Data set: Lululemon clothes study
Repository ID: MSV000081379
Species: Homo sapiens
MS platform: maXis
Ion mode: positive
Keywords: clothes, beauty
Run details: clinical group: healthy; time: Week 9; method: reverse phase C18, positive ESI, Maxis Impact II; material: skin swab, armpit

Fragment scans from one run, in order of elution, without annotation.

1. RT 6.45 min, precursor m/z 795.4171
795.4150   1000
675.4632   205
695.4774   182
715.5151   175
694.4786   146
793.4766   109
696.4940   84
793.4045   77
134.0860   69
533.3358   67
403.2141   65
331.0499   63
685.8372   63
682.4462   61
194.1300   60
201.0921   60
445.2444   60
476.2006   60
625.3929   60
634.8911   60
677.4818   60
766.3642   60

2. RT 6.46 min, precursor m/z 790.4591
693.4771   1000
694.4756   418
695.4803   142
788.5078   93
415.2513   79
693.3731   77
696.4842   73
589.4110   63
773.0605   63
277.0900   59
330.0181   56
449.3631   56
209.0790   54
224.0862   54
233.0748   54
644.3396   54
788.4407   54
693.6458   52
239.1750   51
286.1498   51
415.1214   51
259.1671   49

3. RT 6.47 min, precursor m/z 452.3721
452.3743   1000
450.3771   188
450.2968   162
402.2798   159
126.0647   134
380.3047   134
241.0480   130
168.1068   123
402.7569   123
436.3636   123
449.3775   123
227.1252   119
155.1095   116
450.3406   116
450.7871   116
337.1980   112
181.1041   108
325.3316   108
450.2250   105
279.1623   101
280.1814   101
413.1760   101

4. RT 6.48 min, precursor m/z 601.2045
601.2048   1000
518.3809   230
233.0780   214
381.0887   181
83.0599   165
381.1311   161
247.0773   157
164.1157   141
299.2456   133
357.1705   133
269.1420   129
84.0794   125
479.1627   125
556.4240   125
341.2768   121
556.3513   121
97.1003   117
139.0521   117
279.1590   117
383.1048   117
521.3541   117
443.1498   113

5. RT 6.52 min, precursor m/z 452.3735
452.3735   1000
450.2797   129
278.1548   115
222.9695   97
123.1282   92
356.3051   89
433.2696   89
87.0357   86
203.1842   86
283.1645   86
289.1454   86
447.2717   86
327.1947   83
337.1040   83
220.0855   80
333.1909   80
363.2491   80
85.1032   77
162.1368   75
389.2566   75
291.2657   72
399.3163   72

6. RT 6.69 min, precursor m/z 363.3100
195.1227   1000
99.1176   397
271.1355   316
89.0520   243
340.2219   243
359.2021   243
281.2437   235
107.0726   228
196.1441   221
139.1132   213
165.1328   213
267.1041   213
170.2023   206
302.2123   206
225.2145   198
285.0863   198
325.1953   198
277.1066   191
282.2454   184
177.1093   177
220.0769   177
301.2921   177

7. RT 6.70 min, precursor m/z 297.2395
297.2419   1000
245.2184   210
179.1862   172
233.0793   151
255.1370   151
268.7763   151
279.2556   147
263.2039   143
101.0627   139
93.0692   122
140.0308   122
235.2399   118
112.0826   113
209.1232   113
125.0896   105
208.1739   101
209.1837   97
236.1265   84
277.0966   80
278.9196   80
238.1751   71
281.2559   71

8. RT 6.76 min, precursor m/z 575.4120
575.4127   1000
231.1163   41
241.1377   41
133.1122   38
372.1839   38
207.1006   37
474.3076   37
490.1996   37
573.3063   36
133.0847   33
199.1425   32
280.1847   32
319.2219   32
572.4627   32
173.1166   31
184.0754   31
221.1564   31
355.2086   31
573.4184   31
165.0892   30
325.2634   30
572.4150   30

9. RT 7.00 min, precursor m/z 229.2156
229.2153   1000
107.0836   146
137.1330   146
104.0777   137
86.0981   133
121.0970   124
89.0593   120
215.1354   120
111.1147   116
122.1050   116
103.0785   112
125.0693   112
131.1115   112
211.1349   112
186.9760   103
85.1009   99
191.1864   94
211.9256   94

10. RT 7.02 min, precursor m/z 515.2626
515.2620   1000
435.3772   135
395.3157   120
436.3707   57
349.1761   48
231.2159   47
175.0582   39
347.2525   39
378.1854   39
89.0631   38
498.3142   38
247.1365   35
433.2836   35
309.1964   34
435.3189   34
513.4037   34
124.9891   33
411.3098   33
239.1447   32
135.0815   31
237.2198   31
385.3022   31

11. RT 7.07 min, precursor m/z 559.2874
559.2906   1000
439.3386   82
99.1183   71
497.4047   71
133.0864   53
480.3424   53
97.0945   51
479.3931   48
503.3562   48
127.1517   45
243.1555   44
107.0757   41
461.2663   40
479.3235   40
177.1111   38
224.1521   38
233.9012   38
265.1681   38
471.3160   38
83.0873   37
135.1004   37
271.2636   37

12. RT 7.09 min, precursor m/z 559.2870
559.2913   1000
479.3998   104
391.2830   60
461.7292   44
133.0887   40
479.3316   37
161.0969   32
379.1404   32
290.1700   31
439.3402   31
112.1208   30
440.3490   29
480.4350   29
129.0905   28
193.0610   28
480.3206   28
481.3379   28
142.9417   28
189.1244   27
265.1037   27
229.1171   26
411.3151   26

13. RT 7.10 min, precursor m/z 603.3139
603.3157   1000
483.3697   78
524.4266   46
484.3673   40
163.0745   39
201.1604   39
303.2457   37
271.3264   36
256.2490   35
298.1590   35
273.2258   30
175.0774   29
207.2130   29
233.2320   29
443.3524   29
601.4543   29
261.1754   28
524.4545   28
97.1025   27
221.0683   27
265.1945   27
138.1031   26

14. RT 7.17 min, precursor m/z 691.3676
691.3682   1000
571.4177   184
591.4299   63
572.4192   48
590.4202   26
239.0782   22
587.4271   21
573.4272   20
309.1304   19
613.3987   16
689.4534   16
184.0776   15
367.2061   14
161.0918   13
365.2473   13
483.3323   13
612.4206   13
496.4230   13
139.0474   12
560.3015   12
592.4420   12
515.2632   12

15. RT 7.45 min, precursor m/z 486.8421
133.0880   1000
478.3387   873
177.1074   670
486.8438   627
478.8324   585
478.3108   553
333.1869   500
232.1436   447
377.1602   447
481.2575   447
421.2380   415
197.1326   404
374.2239   404
195.1253   394
349.1950   372
484.3671   362
89.0614   351
210.1149   351
321.1781   351
373.2099   351
485.1201   340
107.0711   330

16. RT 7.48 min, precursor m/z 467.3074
467.3047   1000
456.8153   301
177.1159   290
450.3873   238
456.3191   228
261.1781   187
401.3570   181
210.1138   176
449.3745   176
361.3228   171
457.3353   171
91.0752   166
113.1351   166
89.0601   161
464.8229   155
111.1212   150
211.2467   145
218.1285   145
385.2950   145
133.0874   135
213.1396   135
239.1351   135

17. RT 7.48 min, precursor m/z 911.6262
911.6263   1000
907.6746   100
645.4626   84
223.0948   82
200.1191   75
226.1361   75
779.5473   75
423.3091   73
245.0159   70
337.1654   70
117.1157   68
457.3279   68
908.7309   68
629.7635   66
663.8412   63
91.0781   61
425.3356   61
708.4522   61
908.6844   61
195.0691   59
249.1636   59
309.0081   57

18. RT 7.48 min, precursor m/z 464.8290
177.1153   1000
351.7045   881
456.3145   848
133.0893   813
299.3045   813
383.3221   796
188.1065   763
454.2656   746
111.1128   610
89.0595   559
210.1223   542
351.2019   542
430.4230   542
319.8060   525
449.3797   525
340.2625   491
464.8253   491
97.1023   475
207.0549   475
216.9213   475
457.3822   475
449.2372   458

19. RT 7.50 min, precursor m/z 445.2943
445.2987   1000
443.2900   371
133.0986   257
144.0757   257
429.2958   257
443.3275   250
125.0562   236
443.2550   236
105.0677   229
98.0584   221
141.1690   214
435.3080   207
111.1191   200
251.1259   200
283.1998   200
240.8319   186
316.7860   179
349.1769   171
437.2243   171
189.0391   164
367.0882   164
393.2001   164

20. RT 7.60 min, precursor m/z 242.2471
242.2486   1000
116.0686   150
192.0411   138
224.2292   102
135.9722   75
204.1226   31

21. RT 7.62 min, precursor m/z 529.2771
529.2775   1000
481.9756   47
410.3293   45
142.9406   43
268.1658   42
320.2329   39
527.3640   38
493.2816   37
122.1050   36
291.1263   36
425.3268   36
284.0210   35
425.2527   33
513.3363   33
267.2795   31
496.3382   31
227.1400   30
283.1625   30
416.7211   30
446.2151   30
449.3925   30
450.3810   29

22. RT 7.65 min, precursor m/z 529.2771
529.2756   1000
119.0868   78
409.3340   76
441.2304   68
321.2322   64
233.1089   60
239.0756   60
239.1489   60
519.2674   58
142.9391   54
451.3228   52
512.2122   52
256.2123   48
463.3709   48
219.0462   46
318.2644   46
482.2805   46
425.2886   44
513.2538   44
317.2314   42
405.2907   42
513.3486   42

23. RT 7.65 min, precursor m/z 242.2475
242.2459   1000
198.1483   106
168.1631   102
207.1436   94
210.2211   89
225.2436   60

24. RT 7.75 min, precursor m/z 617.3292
617.3312   1000
497.3799   77
427.3596   58
339.1881   41
310.9825   38
498.3822   37
319.1976   35
615.3935   30
117.0828   29
336.1877   29
231.9591   28
444.3295   28
493.3560   28
513.3773   28
185.0086   27
497.3251   27
352.1906   26
283.0929   25
334.1703   24
514.3761   24
142.9351   23
152.1453   23

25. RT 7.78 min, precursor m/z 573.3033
573.3027   1000
453.3524   131
571.3531   96
245.1342   91
570.5061   87
172.1433   77
385.2595   77
189.1129   73
470.3590   73
540.4094   73
133.0985   70
159.1283   70
179.1397   70
261.1264   70
322.2749   70
440.1491   68
449.3043   68
493.4138   68
494.3398   68
237.1650   66
457.1263   63
454.3523   61

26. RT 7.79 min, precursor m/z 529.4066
529.4051   1000
489.3314   122
298.1133   94
101.0707   82
449.3840   82
260.1843   79
213.0319   74
326.2986   74
227.1402   71
348.0128   71
478.1320   71
339.3049   69
99.0448   66
281.0588   66
487.3071   66
489.8470   66
151.1004   64
341.2952   64
451.3920   64
159.0831   61
212.0332   61
527.1679   61

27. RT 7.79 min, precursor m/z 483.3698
483.3729   1000
405.3673   277
97.0983   239
95.0868   174
239.2458   174
123.0797   160
274.1936   160
405.2841   150
99.0587   141
123.1128   141
189.1156   141
307.3018   141
383.3232   141
125.1019   136
219.1413   136
136.0857   131
99.1162   127
267.2277   127
466.1244   127
125.0606   122
168.1663   122
305.2386   122

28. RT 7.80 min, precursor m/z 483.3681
483.3704   1000
481.3628   290
227.1268   179
481.2286   170
171.1049   165
97.0999   156
113.0248   147
173.1848   147
286.1935   147
189.0909   143
213.0406   134
327.2274   125
405.3842   125
253.2192   121
405.3464   121
480.5474   121
125.1000   116
463.5396   116
481.7968   116
467.3893   112
475.2796   112
241.2429   107

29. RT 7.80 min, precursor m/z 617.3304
617.3306   1000
497.3767   115
175.1322   106
537.4424   71
177.0905   52
614.4250   52
579.4260   50
309.1513   49
265.1061   47
519.3962   47
117.0897   46
498.3591   46
596.5491   46
109.1253   44
155.1765   44
538.4852   44
173.1219   43
247.2308   43
287.1451   43
351.3009   43
415.2795   43
615.4291   43

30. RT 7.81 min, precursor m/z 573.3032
573.3021   1000
493.3513   130
239.0896   121
493.4118   104
117.0897   92
453.3567   92
211.1380   89
307.0854   89
539.4885   89
335.1934   86
454.3543   86
192.0462   84
207.0318   84
428.0667   84
447.2214   84
540.5020   84
177.1064   81
437.2335   81
241.7473   72
519.1647   72
261.9895   69
263.0543   69

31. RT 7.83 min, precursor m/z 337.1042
337.1017   1000
107.0838   148
127.0842   120
171.1337   120
155.1071   116
335.2544   116
335.1717   102
314.0978   93
114.0902   88
201.8666   74
291.2796   69
327.2131   69
242.2462   28

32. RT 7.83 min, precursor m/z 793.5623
793.5663   1000
693.4984   79
789.6031   76
184.0750   75
673.4907   72
790.6151   68
674.4824   65
628.4397   51
680.6164   51
203.1447   48
691.4901   48
791.6204   47
179.1104   45
605.5132   44
175.1323   42
440.2287   42
693.1793   42
481.3818   41
574.3848   41
361.1486   38
388.3224   38
423.3417   38

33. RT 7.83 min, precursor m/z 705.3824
705.3834   1000
585.4321   157
586.4451   92
358.0632   48
369.3159   42
381.2285   42
497.3554   40
287.1479   38
147.1077   36
399.1854   36
583.3831   36
176.1405   33
200.1021   33
602.4202   33
665.3864   33
281.1791   32
515.3831   32
239.0893   31
229.1045   30
399.2849   30
538.3839   30
565.3760   30

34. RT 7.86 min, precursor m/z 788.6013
691.4923   1000
673.4886   301
693.4985   294
109.0668   231
167.0881   231
167.0392   224
561.3237   224
786.5574   224
691.6158   217
594.3125   210
619.3204   210
788.6081   210
370.2493   203
573.3038   203
613.5355   196
141.0905   189
157.1471   189
304.1672   189
377.0822   189
785.5292   189
253.0792   182
297.1987   182

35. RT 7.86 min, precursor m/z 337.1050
337.1021   1000
181.1600   183
241.1588   174
295.1185   174
316.1438   156
99.1199   148
204.9106   148

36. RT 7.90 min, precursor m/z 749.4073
749.4094   1000
629.4651   120
648.4825   76
630.4604   48
669.5114   48
184.0751   46
391.2046   46
715.5092   46
233.0552   45
234.0321   45
649.4736   45
687.3563   44
470.3523   43
173.1433   40
341.1043   40
309.1272   39
511.7414   39
342.0281   37
586.4371   37
630.4086   37
631.3940   37
82.1027   36

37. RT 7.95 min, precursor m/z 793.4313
793.4324   1000
673.4872   401
674.4807   273
693.5061   128
791.5289   118
184.0641   101
337.1140   101
365.2435   98
692.4975   98
779.5607   98
791.0989   98
221.1298   94
285.2005   94
95.0837   91
387.2281   88
630.4529   88
673.3567   88
175.1032   84
278.2547   81
756.5604   81
103.0746   77
480.3554   77

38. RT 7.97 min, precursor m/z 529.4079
529.4062   1000
143.1062   107
214.0474   78
228.1346   66
347.2440   62
181.0022   58
247.1304   58
496.4138   58
508.4301   56
511.4702   50
527.0807   50
253.1525   48
390.3654   48
492.9943   48
242.8911   43
313.2650   43
401.2407   43
239.2426   41
257.2756   41
364.0226   41
473.4013   41
327.2812   39

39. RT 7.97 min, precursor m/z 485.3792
485.3817   1000
473.8087   170
115.0984   151
469.3975   148
445.2776   144
249.1570   140
118.0980   125
176.1413   125
139.0708   121
174.1610   121
113.1349   117
311.2310   117
447.2885   117
163.1120   114
173.1532   114
245.1558   114
115.1124   110
214.1581   110
229.1133   110
283.1525   110
465.3290   110
117.0961   102

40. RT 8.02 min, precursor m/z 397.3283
397.3267   1000
395.3110   210
89.0576   204
378.3290   198
345.2984   173
93.0710   167
316.3107   167
382.4149   167
149.0218   161
175.1321   161
228.2248   161
260.0428   161
195.0938   154
373.1940   154
133.1052   148
252.1870   148
355.2045   148
372.2297   148
130.0488   142
197.1521   142
380.1906   142
298.3091   136

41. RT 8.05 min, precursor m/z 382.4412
382.4414   1000
95.0874   239
213.1420   176
243.9410   176
342.2076   157
151.1515   145
305.3215   113
287.0594   94
168.1840   82
380.3144   57

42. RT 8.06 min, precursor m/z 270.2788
270.2803   1000
121.1105   80
238.2277   80
179.1453   77
252.2729   69
210.1904   67
225.1491   64
135.1212   49
97.1044   44
245.9866   23

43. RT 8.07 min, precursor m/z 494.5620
494.5647   1000
226.1213   229
445.2997   218
282.1421   200
238.9198   194
413.3306   194
184.0753   177
147.0475   165
217.2003   159
260.1077   159
476.3274   147
133.0849   129
270.3161   129
466.7575   124
269.3026   118
372.2576   118
307.1174   112
275.1611   106
491.3520   106
352.7812   100
276.2292   94
397.3062   94

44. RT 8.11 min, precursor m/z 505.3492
505.3467   1000
377.2219   571
432.1758   524
473.3058   508
337.1063   492
500.6823   492
89.0592   476
97.1021   476
251.2296   476
283.2462   444
503.3321   444
133.0914   428
292.1602   428
327.0433   413
396.3331   413
168.0654   397
393.1993   397
502.3994   365
117.0853   349
207.0173   349
401.1927   333
437.2289   333

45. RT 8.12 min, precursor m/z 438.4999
438.5062   1000
95.0895   229
227.1700   181
372.8524   181
207.1778   175
222.2207   169
275.9538   157
111.0916   151
205.2018   151
394.3691   145
423.3561   145
285.2204   139
416.8309   139
217.1556   126
212.1983   120
215.1763   120
329.1716   120
267.1623   114
320.3255   114
336.3279   114
382.9251   108
268.9687   96

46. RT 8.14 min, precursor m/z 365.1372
365.1362   1000
363.1380   330
116.0641   220
223.0975   202
247.2902   193
363.1759   174
253.0322   156
200.9903   138
96.0571   119
270.0968   119
178.9558   73
259.9241   55

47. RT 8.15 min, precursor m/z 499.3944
499.3963   1000
496.5512   141
133.1030   123
175.1344   123
120.0649   116
123.0775   108
484.7211   105
99.0884   101
482.8726   101
497.3817   97
115.1070   94
482.4570   94
456.3516   90
267.2700   87
286.0351   87
482.6976   87
111.0875   83
283.1493   83
264.2637   79
313.1348   76
423.1612   76
230.1998   72

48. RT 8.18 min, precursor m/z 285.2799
285.2806   1000
279.9039   444
85.0975   258
97.0588   250
117.0872   242
251.2353   226
191.1800   210
233.2184   210
271.9122   202
139.1174   194
185.1187   185
248.2361   177
219.1966   169
228.8866   145
270.0731   145
177.1642   121
245.0648   89

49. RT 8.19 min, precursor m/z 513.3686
173.1541   1000
403.2023   587
115.1143   518
233.1736   413
231.1985   343
291.2208   336
135.1021   329
349.2499   315
175.1290   280
347.1412   273
291.0765   252
133.0682   245
209.1138   245
197.0369   231
249.2569   231
469.3272   231
215.1233   224
255.1551   217
354.3260   217
117.1174   210
191.1800   210
347.2468   210

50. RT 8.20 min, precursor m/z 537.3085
537.3082   1000
535.3526   88
113.0943   51
313.2817   46
251.0427   45
420.3501   43
367.7355   42
445.9489   42
275.1894   40
282.2746   39
268.9941   37
518.3737   37
149.1381   36
160.9012   36
191.0726   33
329.2322   33
499.2650   33
297.2155   30
451.4031   30
470.7000   30
313.2394   28
534.5901   28

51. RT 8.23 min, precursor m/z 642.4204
251.1756   1000
125.0826   975
133.0890   951
87.0486   926
483.3487   878
117.0959   854
340.2357   829
175.0659   805
604.2877   805
638.4723   805
331.2665   780
590.3527   780
596.4312   780
438.8080   756
640.4586   756
499.2612   731
115.0776   683
203.0903   683
227.1247   683
203.1782   658
307.1092   658
375.2861   658

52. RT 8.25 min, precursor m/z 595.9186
587.4016   1000
177.1126   830
595.9252   787
133.0858   681
333.1831   564
587.9124   564
594.4160   468
137.1282   436
289.1636   425
380.7727   425
455.3359   404
89.0608   383
254.1321   383
461.2597   383
461.2904   383
321.2383   372
97.1020   362
187.1431   362
195.1186   362
240.2382   362
287.1539   351
473.1666   351

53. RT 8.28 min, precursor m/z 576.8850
576.8878   1000
89.0589   238
574.4210   181
329.3081   173
567.3328   153
107.0858   129
155.1789   129
307.1516   129
175.1321   121
125.0653   117
232.1298   117
341.1111   117
565.3802   113
332.8784   109
341.4239   109
574.9161   109
97.0924   105
116.9238   105
127.1447   105
251.2013   101
543.3475   101
565.8917   101

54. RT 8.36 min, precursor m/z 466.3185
455.3354   1000
89.0595   841
455.8368   841
175.1110   682
227.1281   682
133.0892   659
161.1570   614
417.2947   614
341.2435   591
377.2105   591
149.0608   568
177.1063   545
215.1414   545
464.3501   545
329.1862   523
283.1765   500
262.0474   477
265.0670   477
308.2694   477
456.3174   477
240.1521   455
464.3029   455

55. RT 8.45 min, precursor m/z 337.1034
337.1044   1000
151.1004   170
87.0432   148
246.1516   137
259.1317   137
194.1882   132
203.0226   132
209.0741   121
335.1823   115
319.2751   110
209.1288   104
303.3314   99

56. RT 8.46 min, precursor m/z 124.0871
124.0881   1000
123.0917   269
123.1071   202
123.0983   120
123.9761   120
124.0249   115
124.1247   111
124.0404   91
124.1491   72

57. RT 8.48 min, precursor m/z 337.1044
337.1063   1000
301.2153   142
192.1838   122
156.1327   118
232.1948   118
240.2381   110
129.1124   94
184.2015   94
247.2459   94
298.3121   91
335.1742   91
233.2277   83
335.1843   79
234.1715   67

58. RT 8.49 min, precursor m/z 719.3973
719.3973   1000
175.1317   143
599.4489   127
214.1490   103
600.4658   99
612.9190   86
409.2699   83
383.2599   81
249.1126   77
281.1183   77
383.2014   75
501.4752   75
536.3327   75
639.5295   75
157.1196   72
619.4591   72
484.2554   70
175.1550   68
175.1692   68
233.1714   68
101.0625   66
193.1513   66

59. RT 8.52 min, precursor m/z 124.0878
124.0869   1000
86.9985   33

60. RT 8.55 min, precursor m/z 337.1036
337.1075   1000
298.2986   250
112.0824   241
207.1060   204
165.0890   148
250.0000   148

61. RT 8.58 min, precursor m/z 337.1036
337.1046   1000
109.1023   171
173.1321   138
298.3124   133
335.1820   127
335.2477   127
257.0263   116
206.8825   110
300.1485   105
334.3003   99

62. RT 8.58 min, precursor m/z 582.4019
582.3983   1000
579.9409   317
115.1283   242
185.1326   230
545.3549   230
103.0745   217
215.1529   211
176.1164   205
123.0839   193
214.1638   193
329.1715   193
330.2382   193
418.8050   193
571.8665   186
579.2863   186
96.0902   180
116.1133   180
394.8713   180
318.1656   174
115.0919   168
173.1543   161
189.1318   161

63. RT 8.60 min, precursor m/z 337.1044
337.1061   1000
245.1122   159
165.0942   153
151.1150   143
317.2181   143
235.1267   111
184.1289   106
